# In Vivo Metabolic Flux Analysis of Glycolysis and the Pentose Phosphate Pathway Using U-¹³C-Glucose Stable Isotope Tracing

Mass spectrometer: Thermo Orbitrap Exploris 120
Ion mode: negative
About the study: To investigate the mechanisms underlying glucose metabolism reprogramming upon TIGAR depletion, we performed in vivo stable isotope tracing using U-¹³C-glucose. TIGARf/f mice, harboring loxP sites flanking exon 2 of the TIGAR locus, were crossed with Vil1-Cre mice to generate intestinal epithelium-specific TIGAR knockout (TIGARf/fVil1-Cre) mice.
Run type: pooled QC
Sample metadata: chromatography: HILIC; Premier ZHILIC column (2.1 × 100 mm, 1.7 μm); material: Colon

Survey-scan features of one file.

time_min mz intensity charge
4.25 698.0283 5.8e5 -
4.25 321.0173 5.5e5 -
4.25 787.9982 3.9e5 -
4.25 977.0434 3.3e5 -
4.25 546.2528 3.2e5 -
4.25 862.0113 3.1e5 -
4.25 741.0710 2.6e5 -
4.26 485.0233 2.2e6 1
4.26 649.0294 2.0e6 1
4.26 403.0203 1.8e6 -
4.26 698.0079 6.5e5 1
4.26 616.0049 6.2e5 1
4.26 203.0230 6.0e5 -
4.26 534.0019 4.3e5 -
4.26 780.0308 4.2e5 -
4.26 705.9952 3.9e5 -
4.26 413.0589 3.1e5 -
4.26 862.0352 3.0e5 -
4.26 451.9987 2.9e5 -
4.26 780.0108 4.6e5 -
4.26 659.0680 4.1e5 -
4.27 112.0516 1.9e6 -
4.27 577.0648 3.9e5 -
4.27 124.0074 1.6e6 -
4.27 179.0561 1.1e6 -
4.28 89.0244 2.1e6 -
4.28 191.9838 3.7e5 -
4.29 85.0043 3.5e5 -
4.29 423.1120 3.2e5 1
4.29 378.1042 3.8e5 1
4.29 365.1354 3.1e5 -
4.30 230.0646 3.4e5 -
4.30 203.0285 2.5e5 -
4.30 124.0074 2.3e6 -
4.30 341.1089 1.9e6 1
4.30 119.0170 7.1e5 -
4.30 129.0193 4.1e5 -
4.30 236.9769 2.7e5 -
4.31 89.0244 2.4e6 -
4.31 112.0517 1.5e6 -
4.31 221.0307 5.1e5 -
4.31 208.1190 1.3e6 1
4.31 672.9708 2.7e5 1
4.32 75.0088 5.0e5 -
4.32 116.9286 4.4e5 -
4.32 204.1241 3.9e5 -
4.32 467.1406 3.8e5 1
4.32 242.0799 3.7e5 -
4.32 154.9474 3.3e5 -
4.32 158.9391 2.9e5 -
4.33 265.1479 3.0e5 1
4.34 174.0408 9.3e5 1
4.34 396.2180 3.7e5 1
4.35 89.0244 2.4e6 -
4.35 154.9474 4.4e5 -
4.35 129.0194 9.8e5 -
4.36 75.0088 9.5e5 1
4.36 173.0091 4.2e5 -
4.36 198.0496 3.1e5 -
4.37 71.0138 3.3e5 -
4.37 115.0037 6.8e5 -
4.37 165.0405 1.0e6 -
4.37 194.9058 5.4e5 -
4.38 142.9986 1.2e6 -
4.38 259.0129 1.1e6 1
4.38 191.0197 4.0e5 -
4.40 142.9986 1.6e6 -
4.40 236.9713 9.8e5 -
4.40 117.9287 3.8e5 -
4.41 112.0517 1.4e6 -
4.41 202.0263 6.0e5 -
4.41 158.9391 5.2e5 -
4.41 441.2031 4.4e5 -
4.41 172.9579 5.7e5 -
4.41 174.0170 2.9e5 -
4.41 194.9058 1.1e6 -
4.41 154.9474 7.5e5 -
4.41 99.0088 5.7e5 -
4.41 208.9858 4.0e5 -
4.42 176.0281 6.0e5 -
4.42 117.9287 3.9e5 1
4.42 142.9986 1.6e6 -
4.42 290.9450 4.0e5 1
4.43 234.9758 2.4e6 -
4.43 173.0092 1.4e6 1
4.43 87.0087 6.4e5 -
4.43 226.9964 8.2e5 1
4.43 275.0539 3.8e5 1
4.44 239.0772 6.4e5 -
4.44 191.9838 4.1e5 -
4.44 112.9881 2.9e5 -
4.44 165.0404 1.4e6 -
4.44 75.0088 1.2e6 -
4.44 217.0030 6.7e5 -
4.44 226.0124 2.7e5 -
4.44 105.0193 2.6e5 -
4.45 112.0517 1.3e6 -
4.45 124.0074 1.0e6 -
4.45 228.0643 5.8e5 1
4.45 73.0295 3.0e5 -
4.45 71.0138 2.3e6 -
4.45 118.0510 1.3e6 -
4.45 113.0244 4.4e5 -
4.46 161.0455 6.0e5 -
4.46 178.0720 3.9e5 -
4.47 112.0516 1.4e6 -
4.47 156.0278 8.1e5 -
4.47 265.9955 4.7e5 -
4.47 171.0387 3.2e5 -
4.47 216.0364 7.2e5 -
4.47 204.9764 2.9e5 -
4.47 231.0473 2.6e5 -
4.48 250.9845 4.0e5 -
4.48 101.0244 2.2e6 -
4.48 256.9395 1.2e6 -
4.48 345.0873 3.8e5 -
4.48 189.9656 3.6e5 -
4.48 620.3098 2.7e5 2
4.49 274.9501 1.6e6 -
4.49 257.0153 3.2e5 -
4.49 305.9766 3.0e5 -
4.49 127.0037 1.9e6 -
4.49 72.9931 1.5e6 -
4.49 129.0194 1.5e6 -
4.49 73.0295 1.4e6 -
4.49 133.0143 1.2e6 -
4.49 234.9916 7.8e5 -
4.49 181.0450 6.1e5 -
4.49 211.0013 3.4e5 -
4.49 532.1647 3.1e5 -
4.49 253.0021 2.8e5 -
4.50 351.0568 1.3e6 -
4.50 99.0088 8.5e5 -
4.50 374.0421 8.1e5 -
4.50 174.0171 6.9e5 -
4.50 131.0350 6.0e5 -
4.50 730.1790 5.2e5 -
4.50 395.0207 4.6e5 -
4.50 641.0712 3.8e5 -
4.50 407.9744 2.7e5 -
4.50 189.0040 2.7e5 -
4.50 203.0866 2.3e6 -
4.50 201.0710 1.8e6 1
4.50 152.9959 5.5e5 -
4.50 510.1828 4.7e5 -
4.50 157.0142 3.2e5 -
4.50 807.0229 2.7e5 -
4.50 389.0127 1.4e6 1
4.50 587.0268 1.0e6 -
4.50 421.0752 5.6e5 -
4.50 785.0419 4.8e5 -
4.50 377.0136 3.9e5 -
4.50 571.0402 3.0e5 -
4.50 928.1920 2.8e5 -
4.51 571.0528 2.0e6 1
4.51 443.0573 7.5e5 -
4.51 203.0822 7.0e5 -
4.51 178.0348 6.3e5 -
4.51 378.0113 5.4e5 -
4.51 769.0676 5.2e5 -
4.51 88.0121 5.1e5 -
4.51 358.0464 4.7e5 -
4.51 519.0952 4.5e5 -
4.51 605.9882 3.8e5 -
4.51 523.0825 3.3e5 -
4.51 549.0583 2.9e5 -
4.51 359.0427 1.8e6 1
4.51 88.0404 8.9e5 -
4.51 83.0138 6.1e5 -
4.51 279.2330 2.7e5 -
4.51 114.0278 2.6e5 -
4.52 178.0323 4.4e5 -
4.52 128.0353 1.6e6 -
4.52 541.0898 5.2e5 -
4.53 109.0408 1.1e6 -
4.53 168.9893 7.0e5 -
4.53 243.9761 5.9e5 -
4.53 147.0686 2.8e5 -
4.53 343.0758 1.5e6 1
4.53 493.1196 3.5e5 -
4.54 135.0299 1.2e6 -
4.54 244.9740 5.3e5 -
4.54 101.0720 3.0e5 -
4.54 481.1640 8.8e5 1
4.54 459.1696 3.3e5 -
4.54 649.2150 2.7e5 -
4.55 142.9986 2.1e6 1
4.55 146.0652 1.9e6 1
4.55 173.0092 1.7e6 1
4.55 234.9758 1.3e6 -
4.55 494.1174 6.8e5 1
4.55 395.1159 3.5e5 -
4.55 319.0783 3.4e5 -
4.55 497.1378 2.9e5 -
4.55 373.1214 2.6e5 -
4.55 347.0507 2.6e5 -
4.55 89.0244 1.5e6 -
4.55 112.0517 1.4e6 -
4.55 329.0869 9.9e5 1
4.55 348.0485 5.8e5 -
4.55 487.1781 5.4e5 1
4.55 257.0781 3.6e5 -
4.55 116.9286 1.0e6 -
4.55 165.0404 7.1e5 -
4.56 74.0247 1.1e6 -
4.56 227.0524 3.3e5 -
4.57 176.0282 2.0e6 -
4.57 230.0394 4.2e5 -
4.57 262.0005 3.0e5 -
4.57 227.0649 1.3e6 1
4.58 146.0652 8.4e5 -
4.58 226.9964 4.6e5 -
4.58 116.9286 1.4e6 -
4.59 784.1499 1.3e6 1
4.59 361.0907 1.1e6 1
4.60 127.0513 1.7e6 -
4.60 321.0828 7.8e5 -
4.60 124.0074 5.5e5 -
4.60 444.1723 4.6e5 1
4.60 147.0299 9.2e5 -
4.60 348.0870 3.1e5 -
4.61 655.2238 6.9e5 -
4.61 128.0353 5.5e5 -
4.61 458.1283 3.3e5 -
4.61 163.0612 2.9e5 -
4.61 156.9909 2.7e5 -
4.61 402.1646 2.2e6 1
4.61 398.1197 7.4e5 -
4.61 146.0652 6.9e5 -
4.61 671.1966 3.9e5 1
4.61 520.1226 2.6e5 2
4.62 127.0513 1.9e6 -
4.62 175.0724 3.5e5 -
4.62 115.0037 2.3e6 -
4.62 131.0462 2.1e6 -
4.62 113.0357 1.3e6 -
4.62 277.1405 7.2e5 1
4.62 292.0722 2.6e5 -
4.63 259.0129 7.8e5 1
4.63 114.0196 7.6e5 -
4.63 196.0544 6.3e5 1
4.63 912.3263 6.1e5 1
4.63 770.3012 5.2e5 1
4.63 331.1277 3.8e5 -
4.63 433.0552 3.3e5 -
4.63 147.0299 1.5e6 -
4.63 171.0064 1.3e6 -
4.63 168.0431 1.2e6 -
4.63 428.1091 1.2e6 1
4.63 257.0431 8.2e5 1
4.63 201.0710 5.1e5 -
4.63 78.9582 4.5e5 -
4.63 346.1271 3.9e5 -
4.63 375.1536 3.6e5 -
4.63 134.0472 3.3e5 -
4.63 302.1010 2.8e5 -
4.63 256.0954 2.8e5 -
4.64 202.0788 1.5e6 -
4.64 129.0194 1.3e6 -
4.64 305.1355 1.1e6 1
4.64 78.9590 1.1e6 -
4.64 299.1016 9.8e5 1
4.64 203.0866 8.7e5 -
4.64 832.3014 4.6e5 1
4.64 95.0251 4.3e5 -
4.64 499.1827 3.7e5 1
4.64 1027.4032 2.7e5 1
4.64 388.1490 2.2e6 1
4.64 114.0197 1.3e6 -
4.64 152.9958 1.2e6 -
4.64 118.0510 8.6e5 -
4.64 243.0769 6.5e5 -
4.64 168.0778 5.4e5 -
4.64 228.0642 3.0e5 -
4.64 87.0087 1.0e6 -
4.64 245.1143 3.9e5 -
4.64 287.9944 2.8e5 -
4.65 307.0671 1.1e6 -
4.65 178.0721 4.2e5 -
4.65 299.0970 3.9e5 -
4.65 102.0560 4.3e5 -
4.66 285.0816 6.0e5 -
4.66 196.0285 3.6e5 -
4.66 245.0755 3.2e5 -
4.66 875.3436 3.0e5 1
4.67 135.0299 2.1e6 -
4.67 272.0864 1.3e6 1
4.67 115.0039 7.6e5 -
4.67 618.2408 2.9e5 -
4.67 173.0091 5.1e5 1
4.67 72.0091 4.7e5 -
4.68 265.9954 3.8e5 -
4.68 247.0338 2.7e5 -
4.68 152.9958 2.6e5 -
4.68 112.0517 1.2e6 -
4.68 99.0088 5.1e5 -
4.68 187.1088 4.9e5 -
4.69 186.0384 4.1e5 -
4.69 87.0087 1.7e6 -
4.70 111.0088 3.6e5 -
4.71 446.1515 8.6e5 1
4.71 119.0350 3.1e5 -
4.72 191.0197 1.2e6 -
4.72 194.9058 3.5e5 -
4.72 99.0088 1.3e6 -
4.73 170.0458 1.9e6 -
4.73 96.9696 1.2e6 -
4.73 341.0295 6.1e5 -
4.73 158.9391 4.6e5 -
4.74 89.0244 2.3e6 -
4.74 217.0298 2.0e6 -
4.74 377.0856 1.2e6 1
4.74 408.1623 8.0e5 1
4.74 341.1088 4.0e5 1
4.74 199.0013 3.4e5 -
4.74 526.1079 2.7e5 -
4.74 98.9491 2.6e5 -
4.74 88.0404 6.3e5 -
4.74 111.0088 2.4e6 -
4.74 96.9696 1.3e6 -
4.74 327.0868 1.2e6 1
4.74 133.0143 8.1e5 -
4.74 232.0939 5.7e5 -
4.74 168.9893 5.0e5 -
4.74 166.9752 4.8e5 -
4.74 117.9287 4.5e5 -
4.74 390.1017 3.6e5 -
4.75 83.0138 2.3e6 -
4.75 75.0087 1.8e6 -
4.75 203.0866 1.4e6 -
4.75 98.0611 9.5e5 -
4.75 311.1090 9.3e5 -
4.75 253.0565 6.4e5 -
4.75 160.0615 5.1e5 -
4.75 286.0698 4.1e5 -
4.75 126.0032 2.7e5 -
4.75 125.0244 2.3e6 -
4.75 103.0037 4.9e5 -
4.76 113.0357 1.8e6 1
4.76 73.0295 1.1e6 -
4.76 97.0295 1.0e6 -
4.76 114.0197 9.6e5 -
4.76 284.0988 8.2e5 -
4.76 127.0513 7.0e5 -
4.76 113.0244 6.6e5 -
4.76 222.0619 5.5e5 -
4.76 78.9590 5.4e5 -
4.76 143.0350 5.0e5 -
4.76 72.0091 4.7e5 -
4.76 168.0778 4.6e5 -
4.76 169.0118 4.2e5 -
4.76 309.0967 4.2e5 -
4.76 163.0249 4.0e5 -
4.76 105.0193 3.7e5 -
4.76 293.1756 3.1e5 -
4.76 186.0383 2.7e5 -
4.76 141.0188 2.2e6 1
4.76 203.0866 2.0e6 -
4.76 178.0721 1.9e6 1
4.76 265.1479 1.3e6 1
4.76 201.0710 1.2e6 1
4.76 367.1053 1.1e6 -
4.76 278.9814 5.4e5 -
4.76 283.0287 4.7e5 -
4.76 173.0932 4.2e5 -
4.76 405.2680 3.2e5 -
4.76 325.1844 2.9e5 -
4.76 365.0316 2.8e5 -
4.76 227.0649 2.7e5 -
4.76 366.1089 2.7e5 -
4.77 295.9948 2.1e6 1
4.77 298.0238 1.5e6 1
4.77 359.1194 1.3e6 1
4.77 118.0510 1.2e6 -
4.77 237.0915 1.1e6 -
4.77 449.1888 7.7e5 -
4.77 250.1231 6.9e5 -
4.77 523.2256 6.0e5 -
4.77 225.0616 5.6e5 -
4.77 244.1303 4.5e5 -
4.77 217.1194 4.3e5 -
4.77 286.0601 3.9e5 -
4.77 486.9993 3.8e5 -
4.77 646.2148 3.2e5 -
4.77 213.0493 2.7e5 -
4.77 81.0346 2.7e5 -
4.77 223.0200 2.6e5 -
4.77 75.0088 2.4e6 -
4.77 125.0245 2.0e6 -
4.77 115.0037 1.4e6 -
4.77 152.9959 6.2e5 -
4.77 173.0091 5.2e5 -
4.77 193.0353 4.6e5 -
4.77 145.0143 3.9e5 -
4.77 72.9931 3.6e5 -
4.77 321.0494 3.6e5 -
4.77 78.9590 3.4e5 -
4.77 294.9970 3.3e5 -
4.77 275.0537 3.1e5 -
4.78 202.0263 6.8e5 -
